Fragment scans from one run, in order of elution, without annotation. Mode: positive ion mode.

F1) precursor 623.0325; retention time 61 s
strong (>30%): 477.972 558.022 623.038
medium (5-30%): 195.245 265.265 270.061 271.920 284.873 292.003 330.028 333.954 341.258 359.805 393.975 430.944 458.477 459.298 470.933 478.001 478.047 540.008 620.177

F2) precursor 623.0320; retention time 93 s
strong (>30%): 415.976 477.989 531.333 540.005 558.017 623.035
medium (5-30%): 167.999 183.229 249.073 305.168 331.955 351.967 353.958 393.963 395.973 445.885 480.422 484.920 531.012 540.066 600.904 602.933

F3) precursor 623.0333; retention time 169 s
strong (>30%): 477.972 540.007 623.035
medium (5-30%): 102.054 125.993 136.078 155.084 171.076 173.092 187.113 212.054 214.082 225.092 352.020 357.234 415.986 424.731 431.117 466.899 476.007 524.869 579.265

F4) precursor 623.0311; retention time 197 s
strong (>30%): 190.086 477.987 540.002 540.049 623.040
medium (5-30%): 112.047 120.082 129.104 160.090 172.178 195.250 260.989 303.822 312.163 351.856 353.943 362.195 374.033 418.922 457.979 476.062 496.895

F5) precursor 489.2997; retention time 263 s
strong (>30%): 129.050 173.087 175.030 182.995 250.132 263.158 291.983 309.028 310.970 320.328 322.242 335.088 351.103 352.195 371.144 413.272 414.285 455.163 470.286 472.288 482.324 489.300

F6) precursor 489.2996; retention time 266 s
strong (>30%): 132.993 160.979 223.012 282.096 284.096 299.145 302.970 391.001 413.264 413.300 470.285 489.297
medium (5-30%): 273.134 274.133 306.071 340.267 360.155 386.920 414.282 440.829 471.282 472.296

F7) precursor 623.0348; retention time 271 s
strong (>30%): 294.072 476.001 477.981 539.993 541.058 558.015 623.034
medium (5-30%): 201.141 217.070 220.930 318.857 353.233 365.213 372.972 413.989 448.196 456.004 488.296 564.201 568.255 580.161 595.706

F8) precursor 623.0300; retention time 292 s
strong (>30%): 477.994 539.999 623.029
medium (5-30%): 131.072 133.085 152.970 161.135 187.102 195.123 308.856 351.986 367.058 390.990 409.770 413.976 437.199 441.890 455.994 472.094 478.894 578.919 602.079

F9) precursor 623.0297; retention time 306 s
strong (>30%): 540.009 558.018 623.033
medium (5-30%): 132.091 214.178 215.075 256.936 267.123 318.839 355.265 390.985 416.951 426.987 449.375 454.738 455.986 477.995 491.314 546.221 563.876 591.266 620.706

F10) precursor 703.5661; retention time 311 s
strong (>30%): 184.073
medium (5-30%): 184.107 185.081 235.116 288.277 288.302 289.288 297.237 343.103 352.265 376.886 409.164 413.095 431.893 437.130 437.195 443.068 536.136 541.095 585.152 589.575 644.033

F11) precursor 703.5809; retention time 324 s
strong (>30%): 184.073 288.287
medium (5-30%): 150.051 183.921 184.118 185.077 203.130 236.873 268.955 289.291 341.030 401.140 412.902 437.201 440.141 460.385 540.070 582.828 583.087 584.240 604.198 609.089

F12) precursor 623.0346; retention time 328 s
strong (>30%): 107.967 243.015 253.266 275.168 308.203 309.125 334.935 351.962 437.194 478.001 540.007 561.330 623.032
medium (5-30%): 254.977 282.280 291.189 351.244 375.172 399.049 415.967 433.009 459.963

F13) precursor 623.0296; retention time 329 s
strong (>30%): 263.112 415.996 437.185 477.982 540.008 623.030
medium (5-30%): 206.184 257.223 288.309 307.154 326.178 339.256 368.708 378.679 383.113 411.187 425.907 456.987 470.954 490.504 557.999 589.126

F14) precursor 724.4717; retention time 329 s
strong (>30%): 437.193 438.192
medium (5-30%): 274.156 294.972 360.800 388.215 389.132 400.420 402.391 404.875 437.267 439.197 447.998 457.013 543.497 550.098 591.947 625.136 667.467 667.611 668.073 702.286

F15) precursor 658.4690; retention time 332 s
strong (>30%): 244.262
medium (5-30%): 70.062 181.085 193.090 226.250 241.097 245.265 299.090 300.298 307.181 346.270 349.896 361.223 388.956 410.216 417.974 420.277 437.198 438.180 438.213 439.185 451.193

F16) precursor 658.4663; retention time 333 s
strong (>30%): 244.263
medium (5-30%): 54.036 121.928 127.089 232.973 245.267 301.992 311.138 320.133 335.215 351.133 361.144 366.232 392.796 411.861 415.228 437.199 476.049 485.196 491.094 521.459 580.958

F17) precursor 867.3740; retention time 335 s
strong (>30%): 453.168
medium (5-30%): 452.996 454.172 455.173 456.179

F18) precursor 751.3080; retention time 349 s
strong (>30%): 337.103 437.191 438.196
medium (5-30%): 149.062 184.070 187.080 197.160 204.089 275.092 301.146 303.152 335.244 338.106 416.874 437.484 439.199 447.363 453.167 491.041 511.175 547.128 653.262

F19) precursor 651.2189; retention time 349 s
strong (>30%): 337.105
medium (5-30%): 133.082 166.806 235.159 239.123 258.829 264.265 316.331 323.792 324.959 337.144 338.102 339.117 345.087 378.134 393.296 418.267 421.150 437.197 474.169 518.146 518.255

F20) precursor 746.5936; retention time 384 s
strong (>30%): 184.072
medium (5-30%): 162.050 168.941 173.014 185.079 250.264 281.252 345.184 367.149 388.334 393.971 405.320 425.925 457.141 481.242 519.555 526.100 526.351 603.505 603.549 605.563 627.221

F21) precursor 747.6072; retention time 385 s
strong (>30%): 184.072
medium (5-30%): 67.924 104.109 130.865 141.168 186.078 192.031 265.265 286.254 301.143 309.300 322.267 336.264 339.238 339.300 349.124 397.351 421.237 475.157 533.218 557.095 606.570

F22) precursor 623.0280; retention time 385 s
strong (>30%): 104.108 108.043 111.127 175.085 184.069 231.111 237.133 263.894 273.154 294.175 322.262 323.273 342.313 345.173 345.237 346.322 356.919 366.137 455.977 477.986 540.002 623.024

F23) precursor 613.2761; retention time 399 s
strong (>30%): 301.141 335.122
medium (5-30%): 142.954 225.222 242.271 243.135 261.001 302.139 317.196 318.860 323.663 330.323 333.266 334.720 336.130 336.248 336.258 337.150 337.219 390.832 405.346 409.201

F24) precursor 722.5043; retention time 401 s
strong (>30%): 184.071
medium (5-30%): 133.086 165.092 175.101 179.095 184.099 239.246 247.206 248.211 274.222 289.248 291.228 291.263 310.178 314.824 413.302 476.462 538.477 542.486 578.538 666.489 722.504

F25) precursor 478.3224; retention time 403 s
strong (>30%): 478.321
medium (5-30%): 102.071 197.130 203.962 218.039 220.021 220.130 236.870 250.192 301.140 325.325 329.292 339.279 341.314 353.129 371.240 378.193 381.113 384.267 427.399 448.273 449.208

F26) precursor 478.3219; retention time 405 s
strong (>30%): 478.323
medium (5-30%): 98.979 109.095 124.008 140.072 147.018 198.968 215.023 265.161 266.165 280.030 285.290 302.915 328.106 329.190 333.188 341.300 396.401 407.339 417.190 425.297 459.362

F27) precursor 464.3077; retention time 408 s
strong (>30%): 112.112 464.309
medium (5-30%): 142.065 173.022 173.079 198.895 199.108 201.164 215.090 226.227 245.074 264.262 275.247 288.860 307.238 308.993 337.155 343.123 358.231 369.270 377.187 393.384

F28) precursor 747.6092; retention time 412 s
strong (>30%): 184.073
medium (5-30%): 125.002 127.145 163.145 185.078 259.258 282.280 283.268 288.927 362.274 388.294 392.095 413.274 602.928 603.516 605.528 713.234
weak (<5%): 98.984 106.961 321.190 408.158 485.153

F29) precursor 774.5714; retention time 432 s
strong (>30%): 184.073
medium (5-30%): 183.035 185.076 185.084 186.238 218.111 318.286 341.298 353.281 361.171 392.295 425.201 485.914 494.571 539.044 592.567 647.751 675.513 756.519 772.550 772.633 774.564

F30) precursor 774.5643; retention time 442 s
strong (>30%): 184.073
medium (5-30%): 97.096 115.069 149.127 183.855 184.985 185.079 194.998 215.058 387.276 494.143 632.637 756.561 757.547 772.555 774.565
weak (<5%): 155.800 186.074 204.089 339.276 494.550 495.408

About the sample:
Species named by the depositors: Pseudomonas aeruginosa group
Mass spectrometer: maXis
Study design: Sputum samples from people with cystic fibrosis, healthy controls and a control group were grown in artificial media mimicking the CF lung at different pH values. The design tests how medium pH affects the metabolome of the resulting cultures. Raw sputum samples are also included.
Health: cystic fibrosis
Material: sputum culture in artificial CF medium
Setting: pH 8
Project: WinCF pH Experiments
